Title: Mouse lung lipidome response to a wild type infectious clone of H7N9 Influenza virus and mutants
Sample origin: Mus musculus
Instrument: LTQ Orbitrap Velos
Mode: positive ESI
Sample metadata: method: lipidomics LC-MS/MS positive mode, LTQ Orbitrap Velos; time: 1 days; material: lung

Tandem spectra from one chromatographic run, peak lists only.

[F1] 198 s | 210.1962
-----
99.127 | 0.020
105.069 | 0.031
120.083 | 0.023
123.122 | 0.033
129.037 | 0.076
139.163 | 0.139
141.151 | 0.029
143.941 | 0.023
144.936 | 0.023
147.044 | 0.026
149.963 | 0.267
150.982 | 0.640
164.091 | 0.036
165.131 | 1.000
166.008 | 0.133
167.186 | 0.280
173.195 | 0.036
178.139 | 0.230
182.076 | 0.042
186.012 | 0.027
188.134 | 0.037
191.916 | 0.188
193.126 | 0.176
-----

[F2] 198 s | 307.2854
-----
98.096 | 0.011
104.992 | 0.027
128.953 | 0.020
144.928 | 0.010
153.138 | 0.416
155.154 | 0.015
164.920 | 0.012
169.169 | 0.010
175.001 | 0.016
229.047 | 0.013
236.060 | 0.008
236.211 | 0.010
262.228 | 0.009
264.085 | 0.170
307.285 | 1.000
-----

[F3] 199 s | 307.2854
-----
148.960 | 0.022
153.140 | 0.097
174.999 | 0.066
186.985 | 0.026
203.006 | 0.040
205.131 | 0.022
207.233 | 0.024
211.030 | 0.062
217.255 | 0.022
222.258 | 0.028
223.135 | 0.022
224.925 | 0.354
236.199 | 0.059
237.271 | 0.031
240.997 | 0.051
247.048 | 0.102
248.002 | 0.062
249.171 | 0.029
261.217 | 0.072
262.173 | 0.093
263.278 | 0.081
264.042 | 1.000
264.899 | 0.071
271.216 | 0.025
275.048 | 0.041
277.040 | 0.021
279.231 | 0.022
284.864 | 0.050
289.245 | 0.175
290.231 | 0.045
293.204 | 0.032
-----

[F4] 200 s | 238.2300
-----
104.994 | 0.107
115.075 | 0.020
117.068 | 0.023
122.148 | 0.036
137.935 | 0.073
139.165 | 0.070
149.063 | 0.025
151.091 | 0.022
155.990 | 0.030
156.922 | 0.021
160.940 | 0.081
163.105 | 0.075
166.153 | 0.029
167.123 | 1.000
171.012 | 0.049
172.179 | 0.020
176.994 | 0.290
179.094 | 0.068
180.168 | 0.072
194.141 | 0.109
195.117 | 0.172
196.189 | 0.112
197.111 | 0.065
209.050 | 0.038
209.992 | 0.038
219.271 | 0.051
220.180 | 0.718
221.100 | 0.137
222.118 | 0.044
223.240 | 0.038
-----

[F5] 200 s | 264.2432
-----
104.992 | 0.194
114.099 | 0.072
122.071 | 1.000
128.953 | 0.196
134.032 | 0.215
137.179 | 0.080
144.047 | 0.172
144.927 | 0.290
149.119 | 0.335
150.124 | 0.070
157.873 | 0.085
160.901 | 0.108
161.021 | 0.165
163.017 | 0.260
163.036 | 0.110
163.911 | 0.087
171.939 | 0.105
175.026 | 0.100
192.157 | 0.113
193.169 | 0.355
194.173 | 0.874
198.979 | 0.084
215.050 | 0.181
216.044 | 0.133
216.060 | 0.083
230.050 | 0.122
231.044 | 0.126
231.062 | 0.163
247.185 | 0.090
255.867 | 0.070
262.172 | 0.091
-----

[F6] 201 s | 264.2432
-----
89.050 | 0.092
101.056 | 0.027
104.048 | 0.061
122.041 | 0.183
128.984 | 0.046
134.056 | 0.035
144.045 | 0.032
144.976 | 0.059
149.042 | 0.111
151.133 | 0.035
161.024 | 0.068
163.103 | 0.127
165.065 | 0.039
167.067 | 0.033
176.092 | 0.054
177.090 | 0.037
181.094 | 0.047
182.877 | 0.044
191.079 | 0.054
194.091 | 0.159
195.056 | 0.031
205.141 | 0.086
206.117 | 0.031
216.023 | 0.050
219.136 | 0.059
220.098 | 0.032
221.154 | 0.137
223.138 | 0.055
229.199 | 0.179
233.035 | 0.048
234.082 | 0.083
235.185 | 0.046
247.133 | 1.000
248.101 | 0.044
-----

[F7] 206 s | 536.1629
-----
147.065 | 0.026
149.044 | 0.568
167.055 | 0.137
221.083 | 0.121
223.063 | 0.110
225.041 | 0.033
239.094 | 0.067
281.050 | 0.774
299.060 | 1.000
326.965 | 0.053
341.016 | 0.082
344.975 | 0.240
355.066 | 0.024
359.027 | 0.160
415.035 | 0.431
476.870 | 0.026
-----

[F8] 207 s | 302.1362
-----
140.995 | 0.023
159.006 | 0.042
169.026 | 0.056
171.022 | 0.026
171.042 | 0.038
182.164 | 0.020
187.037 | 0.034
197.032 | 0.087
199.048 | 0.023
203.011 | 0.030
213.076 | 0.039
214.064 | 0.031
229.047 | 0.441
231.063 | 1.000
242.114 | 0.089
259.094 | 0.031
268.086 | 0.082
300.100 | 0.208
302.137 | 0.134
-----

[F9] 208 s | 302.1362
-----
205.028 | 0.037
230.125 | 0.026
231.019 | 1.000
231.888 | 0.036
239.052 | 0.048
242.026 | 0.199
243.021 | 0.113
257.227 | 0.046
259.118 | 0.092
260.960 | 0.038
273.058 | 0.021
284.289 | 0.072
285.198 | 0.192
-----

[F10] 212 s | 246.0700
-----
158.022 | 0.074
186.053 | 0.138
201.016 | 0.091
203.031 | 1.000
246.074 | 0.643
-----

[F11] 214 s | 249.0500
-----
159.022 | 0.104
161.001 | 0.034
161.037 | 0.025
163.017 | 0.022
173.012 | 0.030
187.017 | 0.039
189.033 | 0.028
203.011 | 0.212
205.027 | 1.000
206.029 | 0.089
-----

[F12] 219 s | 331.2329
-----
185.151 | 1.000
187.089 | 0.082
199.137 | 0.201
256.208 | 0.125
274.154 | 0.035
-----

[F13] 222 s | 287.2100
-----
97.005 | 0.006
116.070 | 0.010
155.117 | 0.091
172.143 | 0.007
177.067 | 0.225
205.047 | 0.009
224.965 | 0.005
227.079 | 0.007
255.180 | 0.130
270.181 | 0.010
287.207 | 1.000
-----

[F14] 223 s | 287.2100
-----
143.020 | 0.023
154.092 | 0.074
155.123 | 0.145
172.109 | 0.076
174.209 | 0.035
177.025 | 1.000
178.159 | 0.111
184.212 | 0.095
186.993 | 0.038
190.212 | 0.036
199.040 | 0.026
213.137 | 0.047
216.040 | 0.038
225.014 | 0.020
227.099 | 0.147
228.153 | 0.046
230.810 | 0.030
237.147 | 0.035
242.148 | 0.068
243.004 | 0.117
245.275 | 0.054
251.249 | 0.033
255.147 | 0.974
256.264 | 0.029
259.180 | 0.040
265.734 | 0.025
269.156 | 0.363
270.215 | 0.473
278.103 | 0.021
-----

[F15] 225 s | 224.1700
-----
59.023 | 0.033
98.061 | 0.029
112.102 | 0.044
118.010 | 0.038
121.149 | 0.071
136.155 | 0.050
139.045 | 0.038
144.069 | 0.022
146.027 | 0.050
147.148 | 0.060
150.119 | 0.065
154.070 | 0.033
162.847 | 0.036
164.065 | 0.071
164.984 | 0.174
168.135 | 0.046
176.971 | 0.034
178.067 | 0.562
179.134 | 0.428
180.122 | 0.102
181.185 | 0.269
189.066 | 0.205
192.153 | 0.152
194.016 | 0.099
196.096 | 0.151
206.142 | 1.000
207.139 | 0.532
207.979 | 0.291
210.166 | 0.165
214.761 | 0.090
-----

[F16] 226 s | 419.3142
-----
85.037 | 0.160
113.144 | 0.022
123.117 | 0.029
127.058 | 0.641
148.957 | 0.137
149.838 | 0.023
261.201 | 0.021
265.312 | 0.045
274.263 | 0.126
275.081 | 1.000
288.162 | 0.041
293.150 | 0.524
294.132 | 0.020
297.941 | 0.023
317.101 | 0.022
320.170 | 0.175
320.981 | 0.038
344.270 | 0.022
348.259 | 0.027
356.235 | 0.100
359.112 | 0.023
374.435 | 0.069
375.169 | 0.055
376.969 | 0.027
383.363 | 0.030
387.181 | 0.038
388.992 | 0.027
401.321 | 0.239
402.134 | 0.058
-----

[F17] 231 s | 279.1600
-----
148.963 | 0.185
166.960 | 0.052
183.026 | 0.024
201.084 | 0.026
204.990 | 1.000
206.755 | 0.029
207.957 | 0.041
234.214 | 0.027
235.078 | 0.025
251.206 | 0.031
261.205 | 0.251
262.117 | 0.033
-----

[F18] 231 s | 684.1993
-----
149.044 | 0.287
167.055 | 0.072
221.083 | 0.345
223.063 | 0.059
225.042 | 0.305
239.094 | 0.171
266.996 | 0.025
281.050 | 0.119
285.008 | 0.231
299.060 | 0.174
324.988 | 0.026
341.016 | 0.617
342.997 | 0.024
355.068 | 0.560
359.027 | 1.000
400.983 | 0.071
415.030 | 0.029
418.991 | 0.078
429.087 | 0.278
475.001 | 0.030
512.404 | 0.022
-----

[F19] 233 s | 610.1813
-----
149.044 | 0.498
150.043 | 0.138
167.054 | 0.100
221.083 | 0.562
222.083 | 0.299
225.041 | 0.051
239.093 | 0.268
240.094 | 0.163
266.999 | 0.074
267.997 | 0.085
268.975 | 0.065
281.050 | 0.263
282.050 | 0.172
285.008 | 1.000
286.009 | 0.596
289.927 | 0.037
299.060 | 0.414
300.060 | 0.331
344.976 | 0.087
345.975 | 0.164
355.068 | 0.591
356.069 | 0.974
359.012 | 0.051
400.984 | 0.152
401.984 | 0.227
416.037 | 0.063
418.991 | 0.090
419.996 | 0.110
434.711 | 0.046
440.937 | 0.045
-----

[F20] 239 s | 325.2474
-----
154.080 | 0.024
171.110 | 0.061
229.101 | 0.069
237.230 | 0.022
247.121 | 0.075
255.127 | 0.105
262.188 | 0.042
272.216 | 0.245
273.178 | 0.226
289.356 | 0.023
290.222 | 1.000
291.164 | 0.167
293.048 | 0.031
307.214 | 0.419
308.201 | 0.722
309.108 | 0.029
-----

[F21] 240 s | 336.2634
-----
101.131 | 0.049
115.053 | 0.029
154.941 | 0.032
189.115 | 0.039
195.087 | 0.035
196.104 | 0.022
204.217 | 0.173
205.231 | 0.033
208.147 | 0.047
234.055 | 0.033
236.207 | 0.025
251.150 | 0.021
252.183 | 0.032
255.051 | 0.041
260.193 | 0.024
273.273 | 0.154
277.281 | 0.029
278.190 | 0.021
290.274 | 0.026
291.176 | 0.691
293.704 | 0.077
300.243 | 0.142
305.241 | 0.037
306.167 | 0.024
318.203 | 1.000
319.245 | 0.237
320.332 | 0.044
327.276 | 0.029
-----

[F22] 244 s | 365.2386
-----
156.157 | 0.032
174.147 | 0.911
320.165 | 1.000
321.065 | 0.020
329.213 | 0.041
347.272 | 0.150
-----

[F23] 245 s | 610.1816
-----
149.044 | 0.160
167.054 | 0.032
221.083 | 0.278
225.042 | 0.028
239.094 | 0.128
266.998 | 0.037
281.050 | 0.140
285.008 | 0.306
299.060 | 0.198
344.974 | 0.045
355.068 | 1.000
400.983 | 0.104
415.034 | 0.089
418.992 | 0.059
425.324 | 0.025
489.053 | 0.021
-----

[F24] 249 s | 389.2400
-----
130.087 | 0.021
185.229 | 0.048
199.114 | 0.177
211.050 | 0.022
243.143 | 0.102
245.140 | 0.026
279.137 | 0.035
288.165 | 1.000
289.034 | 0.045
300.220 | 0.020
314.140 | 0.067
344.177 | 0.046
357.158 | 0.136
371.237 | 0.075
-----

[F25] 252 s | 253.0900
-----
135.104 | 0.036
139.109 | 0.048
175.167 | 0.028
179.168 | 0.031
189.173 | 0.023
193.109 | 0.045
195.033 | 0.071
207.263 | 0.169
211.065 | 0.052
212.128 | 0.036
217.200 | 0.215
225.201 | 0.024
235.195 | 1.000
236.213 | 0.113
-----

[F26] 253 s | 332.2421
-----
107.100 | 0.061
139.183 | 0.080
145.084 | 0.080
179.143 | 0.144
185.071 | 0.059
187.157 | 0.057
191.114 | 0.058
201.143 | 0.076
203.157 | 0.084
215.137 | 0.070
217.205 | 0.154
219.137 | 0.061
221.128 | 0.177
251.109 | 0.074
253.225 | 0.129
254.967 | 0.233
256.121 | 0.267
257.207 | 0.103
262.267 | 0.068
263.116 | 0.065
267.255 | 0.050
270.157 | 0.169
271.230 | 0.085
273.200 | 0.254
274.140 | 0.270
275.004 | 0.116
281.266 | 0.065
287.219 | 0.166
288.196 | 0.500
289.276 | 0.179
290.318 | 0.098
291.258 | 0.154
297.285 | 0.241
299.224 | 0.083
315.183 | 1.000
316.221 | 0.460
-----

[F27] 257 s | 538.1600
-----
122.099 | 0.036
128.007 | 0.035
149.044 | 1.000
150.043 | 0.128
150.087 | 0.038
151.041 | 0.241
167.054 | 0.138
169.052 | 0.060
184.072 | 0.063
221.084 | 0.147
222.082 | 0.055
223.063 | 0.141
225.042 | 0.050
226.040 | 0.039
239.092 | 0.050
262.729 | 0.034
281.050 | 0.575
282.050 | 0.285
283.047 | 0.692
299.060 | 0.870
300.061 | 0.421
301.057 | 0.960
328.961 | 0.103
341.018 | 0.053
343.013 | 0.126
344.971 | 0.099
345.975 | 0.097
346.973 | 0.279
359.024 | 0.079
361.025 | 0.188
415.034 | 0.083
416.035 | 0.169
417.033 | 0.838
426.655 | 0.036
447.319 | 0.038
521.338 | 0.039
-----

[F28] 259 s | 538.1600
-----
281.058 | 0.121
282.032 | 0.080
283.024 | 0.117
504.203 | 0.025
505.150 | 0.389
520.097 | 0.068
521.144 | 1.000
-----

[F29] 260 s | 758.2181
-----
100.132 | 0.056
149.044 | 0.777
167.055 | 0.202
184.072 | 0.170
203.208 | 0.069
221.083 | 0.419
225.042 | 0.427
239.093 | 0.204
281.050 | 0.787
285.008 | 0.210
299.060 | 1.000
326.963 | 0.088
341.016 | 0.434
344.975 | 0.379
355.066 | 0.241
359.027 | 0.778
360.006 | 0.068
381.960 | 0.063
415.033 | 0.261
451.929 | 0.057
471.215 | 0.054
492.771 | 0.065
537.759 | 0.055
595.556 | 0.076
683.537 | 0.060
692.057 | 0.067
721.168 | 0.057
-----

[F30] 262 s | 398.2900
-----
299.154 | 0.070
300.109 | 0.026
317.239 | 0.072
325.206 | 1.000
327.264 | 0.026
335.239 | 0.109
340.402 | 0.021
353.234 | 0.193
362.217 | 0.025
380.012 | 0.105
381.043 | 0.058
392.753 | 0.021
-----

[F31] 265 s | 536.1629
-----
147.065 | 0.032
149.044 | 0.557
167.055 | 0.135
221.083 | 0.115
223.062 | 0.114
225.042 | 0.043
239.094 | 0.046
281.050 | 0.755
299.060 | 1.000
326.964 | 0.056
341.016 | 0.096
344.975 | 0.234
355.067 | 0.021
359.027 | 0.135
415.035 | 0.440
-----

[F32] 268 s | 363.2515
-----
99.081 | 0.354
148.955 | 0.188
222.030 | 0.032
233.150 | 0.030
247.057 | 1.000
247.757 | 0.042
251.176 | 0.020
265.197 | 0.284
291.163 | 0.028
300.142 | 0.029
301.293 | 0.023
303.260 | 0.034
320.942 | 0.033
321.910 | 0.031
327.316 | 0.045
331.117 | 0.069
332.215 | 0.022
335.385 | 0.032
345.185 | 0.407
346.259 | 0.097
347.355 | 0.024
-----

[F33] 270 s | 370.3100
-----
118.051 | 0.029
128.134 | 0.033
182.129 | 0.031
188.100 | 0.032
194.995 | 0.160
207.154 | 0.331
225.179 | 0.052
233.260 | 0.043
241.181 | 0.059
247.205 | 0.048
253.309 | 0.041
268.196 | 0.048
275.093 | 0.050
281.063 | 0.049
289.165 | 0.031
293.147 | 0.298
295.012 | 0.043
296.180 | 0.031
307.230 | 0.343
310.315 | 0.142
310.954 | 0.041
312.280 | 0.041
315.041 | 0.033
323.346 | 0.037
325.148 | 1.000
327.177 | 0.029
328.126 | 0.097
329.075 | 0.537
334.298 | 0.066
335.274 | 0.070
338.188 | 0.046
343.409 | 0.053
352.286 | 0.549
353.199 | 0.490
355.050 | 0.069
361.439 | 0.038
-----

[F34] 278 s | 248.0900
-----
114.115 | 0.036
134.013 | 0.045
169.162 | 0.020
177.152 | 0.021
188.101 | 0.139
192.052 | 0.196
202.890 | 0.129
204.093 | 0.324
204.987 | 1.000
230.103 | 0.044
230.997 | 0.122
-----

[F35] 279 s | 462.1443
-----
282.355 | 0.022
341.158 | 0.031
381.228 | 0.039
389.154 | 0.026
399.094 | 0.117
404.218 | 0.039
417.368 | 0.060
418.286 | 0.020
426.045 | 0.025
430.398 | 0.021
444.477 | 0.198
445.108 | 1.000
-----

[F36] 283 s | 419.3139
-----
85.080 | 0.125
127.074 | 0.574
148.986 | 0.101
167.039 | 0.031
253.256 | 0.021
256.134 | 0.020
265.238 | 0.074
275.047 | 1.000
276.154 | 0.021
293.167 | 0.451
297.858 | 0.030
321.001 | 0.047
331.192 | 0.021
356.263 | 0.054
359.216 | 0.031
373.324 | 0.087
374.161 | 0.112
375.197 | 0.025
377.096 | 0.038
384.137 | 0.034
401.281 | 0.260
402.119 | 0.127
-----

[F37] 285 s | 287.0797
-----
113.126 | 0.036
129.069 | 0.022
153.104 | 0.021
165.129 | 0.052
177.028 | 1.000
185.210 | 0.050
193.011 | 0.028
205.178 | 0.072
217.114 | 0.027
224.263 | 0.039
227.019 | 0.120
242.279 | 0.081
244.269 | 0.033
245.273 | 0.093
259.177 | 0.026
269.231 | 0.258
270.190 | 0.196
-----

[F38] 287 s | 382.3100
-----
85.100 | 0.031
103.038 | 0.639
119.150 | 0.090
127.035 | 0.029
139.168 | 0.033
147.125 | 0.043
161.116 | 0.108
175.132 | 0.340
179.180 | 0.048
188.118 | 0.025
193.935 | 0.027
208.173 | 0.030
225.261 | 0.028
231.210 | 0.032
248.251 | 0.029
250.140 | 0.344
259.938 | 0.047
281.153 | 0.032
301.208 | 0.108
305.320 | 0.037
309.073 | 0.170
319.230 | 0.184
322.072 | 0.127
323.296 | 0.085
324.335 | 0.035
334.106 | 0.032
336.153 | 0.116
337.188 | 1.000
338.058 | 0.038
340.246 | 0.030
346.361 | 0.184
347.300 | 0.251
350.267 | 0.074
354.260 | 0.030
364.208 | 0.509
365.174 | 0.320
-----

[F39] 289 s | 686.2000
-----
267.043 | 0.034
268.985 | 0.040
341.071 | 0.123
341.984 | 0.106
343.002 | 0.130
355.086 | 0.189
356.114 | 0.101
357.062 | 0.200
357.839 | 0.021
371.151 | 0.102
429.106 | 0.479
430.189 | 0.366
431.069 | 1.000
446.302 | 0.021
447.050 | 0.036
469.342 | 0.025
491.288 | 0.027
565.750 | 0.027
587.444 | 0.025
623.396 | 0.048
641.358 | 0.044
653.181 | 0.030
654.381 | 0.026
668.572 | 0.035
-----

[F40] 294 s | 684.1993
-----
149.044 | 0.289
167.055 | 0.076
169.929 | 0.023
181.195 | 0.021
221.083 | 0.347
223.062 | 0.038
225.042 | 0.286
235.055 | 0.020
239.094 | 0.188
266.998 | 0.030
281.050 | 0.130
285.008 | 0.248
299.060 | 0.186
341.016 | 0.563
355.068 | 0.618
359.027 | 1.000
400.983 | 0.110
415.034 | 0.030
418.996 | 0.056
429.087 | 0.382
474.997 | 0.036
489.058 | 0.024
569.926 | 0.021
595.145 | 0.021
652.255 | 0.028
-----
